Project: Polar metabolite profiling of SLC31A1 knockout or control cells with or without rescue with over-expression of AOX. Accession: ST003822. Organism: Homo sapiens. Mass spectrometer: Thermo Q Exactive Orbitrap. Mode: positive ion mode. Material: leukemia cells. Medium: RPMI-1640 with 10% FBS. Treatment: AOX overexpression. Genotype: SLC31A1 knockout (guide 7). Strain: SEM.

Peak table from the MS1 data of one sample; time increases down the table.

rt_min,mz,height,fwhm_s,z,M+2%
3.91,257.033,3.7e4,9,-,-
3.91,153.091,2.7e4,6,-,-
3.94,79.029,5.7e4,217,-,-
3.94,195.088,5.0e4,96,-,-
3.94,229.154,4.2e4,12,-,-
3.94,146.045,4.2e4,19,-,-
3.94,431.035,3.6e4,34,-,-
3.96,257.189,8.0e4,29,-,-
3.96,164.055,4.9e4,15,-,-
3.96,380.035,4.3e4,15,-,-
3.96,473.139,4.2e4,28,-,-
3.96,237.196,3.4e4,22,-,-
3.96,438.377,3.1e4,24,-,-
3.99,414.233,5.0e4,26,-,-
3.99,452.322,3.9e4,7,-,-
3.99,214.119,3.4e4,41,-,-
3.99,344.226,3.3e4,15,-,-
3.99,193.134,3.0e4,16,-,-
4.01,156.085,3.2e4,29,-,-
4.01,127.032,2.9e4,10,-,-
4.01,251.047,2.9e4,24,-,-
4.01,110.060,2.7e4,7,-,-
4.04,257.055,5.4e4,49,-,-
4.04,281.113,4.6e4,32,-,-
4.04,198.185,3.4e4,117,-,-
4.04,215.074,3.2e4,22,-,-
4.06,810.001,1.6e5,18,-,-
4.06,227.066,5.8e4,18,-,-
4.06,152.090,3.5e4,28,-,-
4.06,90.547,3.1e4,6,-,-
4.09,445.108,1.7e5,55,-,-
4.09,256.968,8.7e4,18,-,-
4.09,413.781,7.3e4,10,-,-
4.09,260.084,6.0e4,41,-,-
4.09,809.893,5.3e4,18,-,-
4.09,413.959,4.6e4,7,-,-
4.09,90.218,4.6e4,41,-,-
4.09,243.097,4.3e4,52,-,-
4.09,257.183,4.1e4,10,-,-
4.09,445.729,3.9e4,15,-,-
